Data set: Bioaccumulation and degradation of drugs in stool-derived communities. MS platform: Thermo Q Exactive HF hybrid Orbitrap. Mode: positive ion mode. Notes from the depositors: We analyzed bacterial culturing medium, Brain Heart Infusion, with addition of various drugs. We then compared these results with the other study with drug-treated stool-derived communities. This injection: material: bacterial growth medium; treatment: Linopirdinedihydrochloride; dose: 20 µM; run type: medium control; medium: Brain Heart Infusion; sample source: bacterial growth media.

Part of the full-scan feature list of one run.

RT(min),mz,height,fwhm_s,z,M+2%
2.04,168.0656,3.2e5,2,-,-
2.05,228.1707,1.4e6,2,-,-
2.05,540.3757,9.9e5,3,1,-
2.05,327.2391,7.3e5,2,-,-
2.05,348.1557,7.0e5,3,-,-
2.05,251.1138,4.2e5,3,-,-
2.05,228.1231,4.1e5,3,-,-
2.05,244.0969,3.7e5,2,-,-
2.05,417.2495,3.5e5,6,-,-
2.05,378.2390,3.0e6,3,1,-
2.05,401.2761,1.0e6,3,-,-
2.05,303.1340,7.8e5,2,1,-
2.05,89.0601,5.7e5,27,-,-
2.05,98.8298,3.7e5,5,-,-
2.06,60.0449,2.5e6,11,-,-
2.06,249.0905,1.3e6,2,-,-
2.06,496.3238,9.4e5,3,1,-
2.06,228.0979,6.2e5,3,-,-
2.06,126.0775,5.3e5,2,-,-
2.06,233.0591,5.2e5,5,-,-
2.06,225.1599,3.9e5,2,-,-
2.06,208.1082,3.2e5,2,-,-
2.07,268.1293,2.3e6,2,1,-
2.07,498.3289,1.9e6,2,1,-
2.07,213.1234,1.3e6,4,-,-
2.07,232.1183,1.3e6,4,-,-
2.07,151.0867,1.1e6,3,-,-
2.07,324.1454,6.2e5,2,-,-
2.07,392.1820,6.2e5,2,-,-
2.07,101.0713,6.2e5,8,-,-
2.07,678.4196,5.2e5,2,-,-
2.07,435.2604,4.8e5,3,-,-
2.07,240.1232,4.4e5,2,-,-
2.07,635.3288,4.0e5,2,-,-
2.07,186.1126,3.8e5,3,-,-
2.07,316.1868,3.7e5,4,-,-
2.07,538.3604,3.6e5,5,-,-
2.07,140.0707,2.5e6,3,1,-
2.07,155.1179,1.1e6,2,-,-
2.07,158.0812,5.7e5,6,-,-
2.07,684.3723,4.2e5,2,1,-
2.07,243.0799,4.2e5,3,-,-
2.07,411.2241,3.6e5,4,-,-
2.07,436.2196,3.4e5,2,-,-
2.08,171.1129,3.2e6,2,1,-
2.08,113.0712,1.6e6,3,-,-
2.08,174.1238,1.3e6,3,-,-
2.08,282.1926,1.2e6,2,-,-
2.08,239.0850,1.2e6,3,-,-
2.08,415.2918,9.2e5,3,1,-
2.08,238.1188,8.1e5,3,-,-
2.08,532.3134,8.1e5,3,-,-
2.08,359.2080,7.8e5,3,-,-
2.08,106.0865,7.7e5,3,-,-
2.08,154.1088,6.1e5,2,-,-
2.08,172.1081,5.5e5,4,-,-
2.08,273.1445,4.6e5,3,-,-
2.08,157.0973,4.4e5,3,-,-
2.08,385.2083,4.2e5,11,-,-
2.08,150.0663,4.1e5,2,-,-
2.08,128.0707,4.0e5,12,-,-
2.08,126.0915,3.7e5,2,-,-
2.09,314.0918,3.8e6,2,1,-
2.09,273.1269,2.9e6,2,1,-
2.09,377.1457,2.4e6,2,1,-
2.09,210.1126,1.6e6,3,1,-
2.09,319.1655,1.5e6,3,1,-
2.09,388.2919,1.5e6,3,1,-
2.09,172.0968,1.4e6,3,-,-
2.09,84.0812,1.4e6,6,-,-
2.09,270.2176,1.0e6,2,-,-
2.09,143.1179,9.1e5,3,-,-
2.09,414.2236,8.2e5,3,-,-
2.09,126.0551,7.8e5,20,-,-
2.09,337.2235,7.4e5,3,-,-
2.09,285.1553,6.5e5,2,-,-
2.09,708.4296,6.2e5,2,-,-
2.09,288.1014,3.5e5,3,-,-
2.09,102.0553,3.3e5,13,-,-
2.09,742.4497,3.2e5,2,-,-
2.09,303.1817,3.2e5,1,-,-
2.10,252.1820,1.2e6,2,-,-
2.10,176.1281,1.2e6,2,-,-
2.10,147.0765,7.8e5,2,-,-
2.10,90.0917,6.7e5,3,-,-
2.10,132.1132,4.0e6,2,-,-
2.10,199.1441,1.1e6,5,-,-
2.10,218.1386,6.7e5,3,-,-
2.10,226.1549,6.2e5,2,-,-
2.10,355.1866,5.2e5,6,-,-
2.10,280.1658,4.8e5,3,-,-
2.10,459.2632,4.4e5,3,-,-
2.10,214.1549,3.6e5,2,-,-
2.11,485.3448,3.2e6,3,1,-
2.11,564.3508,2.4e6,2,1,-
2.11,159.1128,1.2e6,3,-,-
2.11,739.4129,1.2e6,2,-,-
2.11,213.0871,1.2e6,3,-,-
2.11,215.1389,1.1e6,3,-,-
2.11,247.1289,6.4e5,5,-,-
2.11,314.1787,5.7e5,5,-,-
2.11,154.0975,5.2e5,2,-,-
2.11,205.0969,4.1e5,2,-,-
2.11,465.2481,3.9e5,3,-,-
2.11,327.1413,3.6e5,2,-,-
2.12,269.0882,3.9e6,3,-,-
2.12,110.0714,2.7e6,2,-,-
2.12,503.1997,2.0e6,2,1,-
2.12,256.2020,1.7e6,2,-,-
2.12,443.2502,1.5e6,2,-,-
2.12,234.1120,1.1e6,2,-,-
2.12,82.0535,1.1e6,2,-,-
2.12,207.1238,9.5e5,2,-,-
2.12,449.2740,9.2e5,3,-,-
2.12,134.1177,5.9e5,2,-,-
2.12,482.2972,5.7e5,2,-,-
2.12,249.1601,5.4e5,5,-,-
2.12,81.0458,4.7e5,3,-,-
2.12,267.1339,4.5e5,4,-,-
2.12,162.1026,3.8e5,4,-,-
2.12,215.0871,3.4e5,3,-,-
2.12,231.0797,3.3e5,4,-,-
2.12,77.0396,3.2e5,5,-,-
2.12,407.2388,3.3e6,3,1,-
2.12,562.3350,2.1e6,2,1,-
2.12,282.1924,1.4e6,2,-,-
2.12,335.0438,1.2e6,2,-,-
2.12,271.1647,1.1e6,3,-,-
2.12,576.3499,1.0e6,2,-,-
2.12,673.3187,9.5e5,3,-,-
2.12,790.4130,8.9e5,5,1,-
2.12,387.2600,6.8e5,3,-,-
2.12,217.1085,5.1e5,2,-,-
2.12,234.1053,5.0e5,2,-,-
2.12,202.1227,4.5e5,14,-,-
2.12,245.1287,3.8e5,2,-,-
2.12,154.0742,3.6e5,5,-,-
2.13,60.0561,4.3e6,1,-,-
2.13,238.1914,3.0e6,3,1,-
2.13,150.0774,1.2e6,2,-,-
2.13,694.4141,1.1e6,2,1,-
2.13,233.1032,8.8e5,3,-,-
2.13,287.1712,8.3e5,2,-,-
2.13,386.2757,6.8e5,5,-,-
2.13,282.1817,5.7e5,3,-,-
2.13,220.1082,4.5e5,6,-,-
2.13,156.8353,3.4e5,3,-,-
2.14,195.1605,3.3e6,2,-,-
2.14,169.0971,2.5e6,3,-,-
2.14,344.1817,1.6e6,3,-,-
2.14,649.3320,1.1e6,4,1,-
2.14,137.0709,8.3e5,2,-,-
2.14,447.2602,7.3e5,8,-,-
2.14,261.1447,6.7e5,6,-,-
2.14,544.3135,6.0e5,2,-,-
2.14,69.7046,5.6e5,4,-,-
2.14,394.2336,5.4e5,4,-,-
2.14,210.1236,4.6e5,5,-,-
2.14,159.0916,4.2e5,2,-,-
2.14,538.2747,4.0e5,2,-,-
2.14,304.1766,3.8e6,2,-,-
2.14,83.0495,3.2e6,2,-,-
2.14,224.1757,3.0e6,2,-,-
2.14,324.1454,2.9e6,2,-,-
2.14,297.1266,2.5e6,2,1,-
2.14,231.1165,2.5e6,8,-,-
2.14,528.2486,1.7e6,2,-,-
2.14,207.1130,1.2e6,4,-,-
2.14,271.1894,7.9e5,3,-,-
2.14,350.2069,7.5e5,3,-,-
2.14,67.5473,7.2e5,3,-,-
2.14,273.1446,7.1e5,2,-,-
2.14,364.2228,6.7e5,2,-,-
2.14,431.2322,6.7e5,5,-,-
2.14,176.0818,6.5e5,2,-,-
2.14,67.5485,6.2e5,3,-,-
2.14,98.0716,5.2e5,2,-,-
2.14,238.1552,5.1e5,3,-,-
2.14,275.1055,4.9e5,2,-,-
2.14,266.1025,4.5e5,3,-,-
2.15,183.1127,2.2e6,2,-,-
2.15,754.4492,1.0e6,2,-,-
2.15,396.2242,6.7e5,2,-,-
2.15,680.3978,6.4e5,3,-,-
2.15,118.0976,6.2e5,2,-,-
2.15,327.0081,4.3e5,8,-,-
2.15,305.1695,4.1e5,2,-,-
2.15,297.1811,3.9e5,3,-,-
2.16,294.1672,1.7e6,2,-,-
2.16,550.3351,9.4e5,2,1,-
2.16,479.2868,8.3e5,2,-,-
2.16,214.1070,8.0e5,3,-,-
2.16,346.1609,5.8e5,3,-,-
2.16,271.1401,4.7e5,4,-,-
2.16,253.1183,4.7e5,5,-,-
2.16,507.2086,4.3e5,5,-,-
2.16,293.1720,3.8e6,2,-,-
2.16,235.1846,3.6e6,3,-,-
2.16,725.3982,3.2e6,2,1,-
2.16,257.1007,2.1e6,2,-,-
2.16,76.0761,1.4e6,2,-,-
2.16,173.1284,1.4e6,4,-,-
2.16,235.0569,1.3e6,3,-,-
2.16,117.1024,1.2e6,2,-,-
2.16,202.1549,1.0e6,3,-,-
2.16,513.2683,1.0e6,3,-,-
2.16,273.0745,8.3e5,2,-,-
2.16,549.3394,8.2e5,3,-,-
2.16,673.4031,7.8e5,2,-,-
2.16,441.2971,7.7e5,4,-,-
2.16,82.0536,7.0e5,2,-,-
2.16,497.3446,6.7e5,3,-,-
2.16,546.3272,4.3e5,3,-,-
2.16,157.1336,4.2e5,3,-,-
2.16,269.1498,3.8e5,4,-,-
2.16,234.1338,3.4e5,4,-,-
2.16,701.4331,3.3e5,2,-,-
2.17,158.0963,1.0e6,2,-,-
2.17,374.2759,7.2e5,3,-,-
2.17,170.0811,4.5e5,4,-,-
2.17,582.3963,3.6e5,2,-,-
2.17,667.3549,3.4e5,2,-,-
2.17,122.8197,3.4e5,2,-,-
2.17,70.0657,3.3e5,5,-,-
2.18,524.3442,2.9e6,3,1,-
2.18,386.1683,2.3e6,2,-,-
2.18,631.3195,2.1e6,2,1,-
2.18,581.3657,1.7e6,3,1,-
2.18,126.0663,1.1e6,3,-,-
2.18,422.2398,8.8e5,3,-,-
2.18,732.4661,6.5e5,2,-,-
2.18,553.3341,6.5e5,4,-,-
2.18,253.1541,5.2e5,4,-,-
2.18,334.1395,4.8e5,2,-,-
2.18,224.1505,4.3e5,2,-,-
2.19,393.2356,4.1e6,2,-,-
2.19,221.1033,2.6e6,3,-,-
2.19,229.1547,1.6e6,4,-,-
2.19,282.1561,1.6e6,3,-,-
2.19,225.1597,1.4e6,2,-,-
2.19,399.2595,1.4e6,5,-,-
2.19,657.3968,1.4e6,3,1,-
2.19,326.1709,1.4e6,6,-,-
2.19,305.1496,1.4e6,2,-,-
2.19,433.2447,1.3e6,3,-,-
2.19,602.3661,9.9e5,2,-,-
2.19,315.1916,9.8e5,3,-,-
2.19,413.2755,8.7e5,5,-,-
2.19,461.2428,8.0e5,4,-,-
2.19,60.5459,7.7e5,2,-,-
2.19,401.2756,6.8e5,4,-,-
2.19,303.1365,5.2e5,3,-,-
2.19,60.5469,5.1e5,2,-,-
2.19,498.3288,5.0e5,2,-,-
2.19,243.1833,4.8e5,3,-,-
2.19,267.1160,4.8e5,3,-,-
2.19,326.2072,4.5e5,2,-,-
2.19,314.1483,4.1e5,7,-,-
2.19,414.2793,4.1e5,3,-,-
2.19,360.1947,3.3e6,7,1,-
2.19,207.0876,2.9e6,2,-,-
2.19,638.3870,2.2e6,2,-,-
2.19,259.1652,1.1e6,2,-,-
2.19,618.3606,7.8e5,2,-,-
2.19,399.2726,6.6e5,2,-,-
2.19,321.1442,6.0e5,2,-,-
2.19,477.2708,5.5e5,3,-,-
2.19,181.0719,5.3e5,2,-,-
2.19,282.1810,5.0e5,2,-,-
2.19,228.0688,4.9e5,2,-,-
2.19,519.2928,4.8e5,2,-,-
2.19,219.1239,4.5e5,2,-,-
2.19,442.2657,3.9e5,2,-,-
2.19,145.0971,3.2e5,2,-,-
2.20,213.1233,4.2e6,3,1,-
2.20,455.2614,4.1e6,2,1,-
2.20,229.0641,3.9e6,2,-,-
2.20,303.1061,2.2e6,2,-,-
2.20,376.1603,2.1e6,2,-,-
2.20,153.0539,1.7e6,2,-,-
2.20,258.1086,1.6e6,2,-,-
2.20,461.3333,1.6e6,2,1,-
2.20,548.2574,1.4e6,2,-,-
2.20,346.2336,1.3e6,3,1,-
2.20,378.1657,1.3e6,2,-,-
2.20,210.1600,1.1e6,2,-,-
2.20,428.2504,1.0e6,2,-,-
2.20,355.1610,9.3e5,2,-,-
2.20,414.2346,8.3e5,2,-,-
2.20,441.2453,8.1e5,2,-,-
2.20,210.1351,8.0e5,2,-,-
2.20,99.3006,7.0e5,2,-,-
2.20,289.2234,6.8e5,2,-,-
2.20,170.0923,6.6e5,2,-,-
2.20,379.1976,5.7e5,2,-,-
2.20,135.0301,5.6e5,2,-,-
2.20,62.0357,5.5e5,2,-,-
2.20,317.1707,5.5e5,3,-,-
2.20,349.1758,5.2e5,2,-,-
2.20,99.3026,5.1e5,2,-,-
2.20,724.4004,5.0e5,2,-,-
2.20,414.1872,4.8e5,4,-,-
2.20,190.1074,4.7e5,3,-,-
2.20,286.1758,4.6e5,4,-,-
2.20,339.1661,3.7e5,3,-,-
2.21,115.0868,3.7e6,2,-,-
2.21,185.1284,3.2e6,2,-,-
2.21,251.1138,3.2e6,2,-,-
2.21,689.4343,3.1e6,3,1,8
2.21,404.1329,2.7e6,2,1,-
2.21,358.1425,2.4e6,4,1,-
2.21,271.1651,2.0e6,2,-,-
2.21,240.1705,2.0e6,2,-,-
2.21,604.3452,1.9e6,2,1,-
2.21,239.1390,1.9e6,2,1,-
2.21,209.1285,1.8e6,3,-,-
2.21,181.0971,1.6e6,3,-,-
2.21,236.1757,1.5e6,2,-,-
2.21,268.1039,1.5e6,2,-,-
2.21,88.0760,1.3e6,2,-,-
2.21,335.1457,1.2e6,2,-,-
2.21,140.0818,1.2e6,2,-,-
2.21,225.0871,1.2e6,2,-,-
2.21,258.1337,1.1e6,2,-,-
2.21,351.2022,1.1e6,2,-,-
2.21,547.2972,1.0e6,2,-,-
2.21,358.2083,1.0e6,2,-,-
2.21,232.1675,9.7e5,4,-,-
2.21,302.1709,8.2e5,3,-,-
2.21,441.2232,8.2e5,4,1,-
2.21,182.0811,8.0e5,3,-,-
2.21,259.1287,7.5e5,4,-,-
2.21,217.1545,7.5e5,2,-,-
2.21,185.0920,7.4e5,2,-,-
2.21,241.1545,7.4e5,3,-,-
2.21,232.1289,7.2e5,3,-,-
2.21,720.3809,6.8e5,2,-,-
2.21,172.9563,6.1e5,3,-,-
2.21,123.0554,5.4e5,3,-,-
2.21,236.0587,5.2e5,3,-,-
2.21,250.1187,5.1e5,4,-,-
2.21,240.1229,4.6e5,3,-,-
2.21,373.2444,4.4e5,5,-,-
2.21,415.2190,4.4e5,4,-,-
2.21,266.1137,3.9e5,3,-,-
2.21,273.1557,3.9e5,2,-,-
2.21,104.0708,3.9e5,6,-,-
2.21,553.2982,3.9e5,4,-,-
2.21,484.2763,3.8e5,2,-,-
2.21,255.0799,3.5e5,2,-,-
2.21,332.1815,3.5e5,3,-,-
2.21,258.1448,3.5e5,3,-,-
2.21,335.1600,3.3e5,4,-,-
2.21,235.0746,1.8e6,3,-,-
2.21,225.1234,1.3e6,3,-,-
2.21,317.1817,9.7e5,4,-,-
2.21,429.2345,8.4e5,2,-,-
2.21,484.3128,8.4e5,2,-,-
2.21,279.6679,6.7e5,2,-,-
2.21,189.1233,5.4e5,2,-,-
2.21,132.5721,5.0e5,2,-,-
2.21,199.1077,4.9e5,4,-,-
2.21,188.1392,4.3e5,2,-,-
2.21,302.6764,3.9e5,2,-,-
2.21,315.1816,3.3e5,2,-,-
2.22,344.1815,2.6e6,2,1,-
2.22,345.2209,1.5e6,3,2,-
2.22,203.1293,9.3e5,2,-,-
2.22,193.0971,5.8e5,3,-,-
2.22,150.0583,4.6e5,16,-,-
2.22,183.0764,4.2e5,4,-,-
2.22,265.6525,3.9e5,2,-,-
2.23,233.1032,1.8e6,2,-,-
2.23,291.1340,3.8e5,2,-,-
2.23,343.1876,3.5e6,2,1,11
2.23,338.1821,2.3e6,2,1,-
2.23,419.2320,1.8e6,2,1,-
2.23,329.1497,1.2e6,2,-,-
2.23,228.1231,6.6e5,2,-,-
2.23,162.0761,5.3e5,4,-,-
2.23,303.2109,4.3e5,4,-,-
2.23,483.2871,4.2e5,3,-,-
2.23,499.0568,3.8e5,2,-,-
2.24,713.0669,3.2e6,2,1,77
2.24,711.0696,2.6e6,2,-,-
2.24,709.0729,1.5e6,2,-,-
2.24,279.0976,1.4e6,2,-,-
2.24,717.0610,1.4e6,2,-,-
2.24,474.2351,9.6e5,2,1,-
2.24,226.1184,6.1e5,2,-,-
2.24,338.0499,4.8e5,2,-,-
2.24,334.1397,4.7e5,2,-,-
2.24,446.0538,4.6e5,2,-,-
2.24,63.7897,3.6e5,2,-,-
2.25,132.0656,2.9e6,2,-,-
2.25,146.0811,1.6e6,2,-,-
2.25,185.0555,1.1e6,2,-,-
2.25,229.0831,6.1e5,2,-,-
2.25,719.0579,5.5e5,2,-,-
2.25,444.0568,4.4e5,2,-,-
